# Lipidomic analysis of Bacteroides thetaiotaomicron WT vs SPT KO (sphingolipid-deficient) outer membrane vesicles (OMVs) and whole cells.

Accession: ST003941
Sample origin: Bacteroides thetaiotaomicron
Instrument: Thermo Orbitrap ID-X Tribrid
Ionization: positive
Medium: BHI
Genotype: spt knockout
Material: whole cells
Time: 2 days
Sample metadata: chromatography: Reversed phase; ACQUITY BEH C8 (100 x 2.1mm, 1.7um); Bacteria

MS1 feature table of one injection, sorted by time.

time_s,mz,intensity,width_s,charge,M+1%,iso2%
762,587.818,4.6e4,12,-,-,-
762,215.921,4.3e4,11,-,-,-
762,776.792,4.2e4,3,-,-,-
762,660.422,5.2e4,9,-,-,-
762,532.830,4.5e4,6,-,-,-
762,946.710,4.4e4,5,-,-,-
763,518.843,4.8e4,3,-,-,-
763,762.778,5.9e4,4,-,-,-
763,954.701,4.5e4,4,-,-,-
763,649.788,4.3e4,20,-,-,-
763,360.923,4.2e4,17,-,-,-
763,202.934,1.2e5,182,-,-,-
763,351.896,4.5e4,38,-,-,-
763,641.794,4.3e4,6,-,-,-
763,655.979,4.3e4,19,-,-,-
764,761.761,5.9e4,5,-,-,-
764,496.898,4.3e4,16,-,-,-
765,838.759,4.5e4,3,-,-,-
765,611.811,5.6e4,5,-,-,-
765,547.827,5.3e4,20,-,-,-
765,932.695,5.0e4,12,-,-,-
765,774.761,4.2e4,6,-,-,-
765,825.744,4.7e4,6,-,-,-
765,826.741,4.2e4,5,-,-,-
766,232.928,1.2e5,5,-,-,-
766,665.796,5.9e4,9,-,-,-
766,745.775,4.2e4,10,-,-,-
766,641.816,7.1e4,22,-,-,-
766,709.802,4.7e4,5,-,-,-
767,1362.038,1.2e5,5,1,107,58
767,921.748,1.2e5,4,-,-,-
767,922.755,2.2e5,4,1,66,17
767,672.804,4.9e4,3,-,-,-
767,428.911,4.8e4,78,-,-,-
767,739.271,4.3e4,2,-,-,-
767,717.776,4.3e4,2,-,-,-
768,676.790,4.4e4,7,-,-,-
768,380.897,4.3e4,6,-,-,-
768,638.309,4.3e4,9,-,-,-
768,942.789,5.8e4,4,-,-,-
768,426.856,4.8e4,26,-,-,-
769,232.928,1.2e5,2,-,-,-
769,452.395,6.4e4,19,-,-,-
769,647.811,5.4e4,2,-,-,-
769,946.711,4.9e4,4,-,-,-
769,686.439,4.2e4,3,-,-,-
769,768.770,4.9e4,4,-,-,-
769,531.477,4.5e4,3,-,-,-
769,634.797,5.4e4,24,-,-,-
770,518.843,5.2e4,6,-,-,-
770,237.164,4.8e4,86,-,-,-
770,620.825,4.5e4,5,-,-,-
770,314.929,4.2e4,4,-,-,-
770,566.824,7.3e4,13,-,-,-
770,920.711,5.4e4,4,-,-,-
770,449.886,5.1e4,67,-,-,-
770,638.811,4.8e4,4,-,-,-
770,954.700,4.5e4,5,-,-,-
770,615.815,4.5e4,4,-,-,-
770,669.787,4.4e4,9,-,-,-
771,232.928,1.3e5,3,-,-,-
771,565.828,6.2e4,37,-,-,-
771,586.831,6.0e4,19,-,-,-
771,802.787,4.7e4,13,-,-,-
771,743.776,4.7e4,5,-,-,-
771,698.828,4.7e4,4,-,-,-
771,649.788,5.3e4,10,-,-,-
771,672.805,5.0e4,4,-,-,-
772,563.815,6.6e4,16,-,-,-
772,685.804,5.2e4,3,-,-,-
772,938.715,5.2e4,7,-,-,-
772,644.857,4.7e4,13,-,-,-
772,913.820,7.9e4,4,-,-,-
772,699.791,5.4e4,13,-,-,-
772,611.812,4.8e4,4,-,-,-
772,832.742,5.0e4,6,-,-,-
773,693.774,4.3e4,5,-,-,-
773,908.864,6.5e4,6,1,62,-
774,714.825,6.3e4,17,-,-,-
774,795.755,5.9e4,8,-,-,-
774,690.789,5.3e4,9,-,-,-
774,673.782,4.9e4,4,-,-,-
774,622.801,4.5e4,8,-,-,-
774,722.765,4.2e4,7,-,-,-
774,914.823,5.5e4,4,-,-,-
774,533.812,4.8e4,24,-,-,-
774,404.901,4.5e4,7,-,-,-
774,709.782,7.2e4,10,-,-,-
774,694.785,5.6e4,23,-,-,-
775,485.857,5.1e4,24,-,-,-
775,647.810,4.4e4,3,-,-,-
775,528.856,4.5e4,2,-,-,-
775,745.774,4.4e4,5,-,-,-
775,327.078,4.4e4,3,-,-,-
775,286.898,4.2e4,7,-,-,-
776,798.763,5.3e4,4,-,-,-
776,552.837,5.8e4,13,-,-,-
776,686.439,5.7e4,9,-,-,-
776,799.747,4.3e4,4,-,-,-
777,438.379,1.3e5,224,-,-,-
777,498.859,5.0e4,8,-,-,-
777,549.829,4.6e4,2,-,-,-
777,242.211,4.4e4,10,-,-,-
777,712.790,4.3e4,5,-,-,-
777,1274.983,7.5e4,23,-,-,-
777,634.812,4.4e4,4,-,-,-
777,717.775,7.1e4,3,2,44,-
777,814.771,5.6e4,4,-,-,-
777,777.768,5.0e4,5,-,-,-
777,534.859,4.3e4,6,-,-,-
777,677.786,4.3e4,2,-,-,-
777,811.761,4.2e4,4,-,-,-
778,1280.943,5.5e4,6,-,-,-
778,683.782,4.9e4,19,-,-,-
778,356.909,4.6e4,18,-,-,-
778,685.804,4.3e4,3,-,-,-
778,536.854,1.6e5,161,-,-,-
778,619.303,5.3e4,4,-,-,-
778,1000.682,5.1e4,3,-,-,-
778,648.957,4.8e4,2,-,-,-
778,611.811,4.8e4,4,-,-,-
778,587.817,4.7e4,2,-,-,-
779,232.928,1.3e5,6,-,-,-
779,1258.960,1.0e5,17,-,-,-
779,1275.987,7.0e4,21,-,-,-
779,514.899,6.5e4,54,-,-,-
779,646.838,6.3e4,39,-,-,-
779,918.729,5.2e4,7,-,-,-
779,514.844,5.2e4,9,-,-,-
779,570.823,4.2e4,4,-,-,-
779,926.728,5.4e4,20,-,-,-
779,607.800,4.7e4,5,-,-,-
779,478.827,4.6e4,9,-,-,-
779,568.870,4.6e4,18,-,-,-
779,744.776,4.8e4,4,-,-,-
779,832.743,4.4e4,6,-,-,-
780,232.928,1.3e5,2,-,-,-
780,316.953,8.6e4,99,-,-,-
780,1295.904,6.5e4,18,-,-,-
780,336.886,4.8e4,4,-,-,-
780,553.824,4.6e4,5,-,-,-
780,695.786,5.7e4,22,-,-,-
781,1257.957,1.2e5,20,-,-,-
781,552.837,7.3e4,3,-,-,-
781,892.734,5.6e4,4,-,-,-
781,886.714,5.0e4,2,-,-,-
781,564.827,4.8e4,14,-,-,-
781,600.817,6.8e4,9,-,-,-
781,475.837,6.0e4,33,-,-,-
781,693.799,5.7e4,5,-,-,-
781,638.810,4.9e4,6,-,-,-
781,669.787,4.8e4,4,-,-,-
781,712.790,4.5e4,2,-,-,-
781,698.828,4.5e4,5,-,-,-
781,672.829,4.3e4,2,-,-,-
781,750.738,5.0e4,5,-,-,-
781,619.810,4.4e4,5,-,-,-
781,539.838,4.3e4,4,-,-,-
782,1259.964,5.7e4,7,-,-,-
782,625.828,5.2e4,8,-,-,-
782,345.879,5.0e4,31,-,-,-
782,980.699,5.0e4,9,-,-,-
782,579.844,5.8e4,52,-,-,-
783,672.804,5.1e4,2,-,-,-
783,640.815,5.1e4,12,-,-,-
783,709.803,4.7e4,12,-,-,-
783,276.938,4.9e4,26,-,-,-
783,971.768,4.9e4,5,-,-,-
783,680.480,4.7e4,23,-,-,-
783,751.770,4.6e4,4,-,-,-
783,590.426,4.4e4,14,-,-,-
783,393.892,4.2e4,4,-,-,-
783,447.347,6.7e4,88,-,-,-
783,802.787,4.5e4,7,-,-,-
783,745.773,4.4e4,5,-,-,-
784,457.885,6.6e4,85,-,-,-
784,918.728,5.8e4,4,-,-,-
784,327.078,4.5e4,6,-,-,-
784,833.745,6.4e4,10,-,-,-
784,702.785,5.6e4,7,-,-,-
784,733.783,5.3e4,3,-,-,-
784,676.789,4.5e4,9,-,-,-
784,419.883,4.4e4,13,-,-,-
784,283.908,5.8e4,9,-,-,-
784,512.416,5.4e4,33,-,-,-
784,647.810,5.2e4,7,-,-,-
784,498.859,5.1e4,6,-,-,-
784,758.777,5.1e4,7,-,-,-
784,806.747,4.4e4,4,-,-,-
785,232.928,1.5e5,5,-,-,-
785,743.775,6.7e4,13,-,-,-
785,761.761,6.6e4,10,-,-,-
785,521.852,4.5e4,5,-,-,-
785,547.827,6.5e4,14,-,-,-
785,350.902,5.5e4,100,-,-,-
785,860.734,5.4e4,5,-,-,-
785,717.775,5.3e4,7,-,-,-
785,752.759,5.2e4,5,-,-,-
786,792.746,5.3e4,7,-,-,-
786,510.855,5.2e4,5,-,-,-
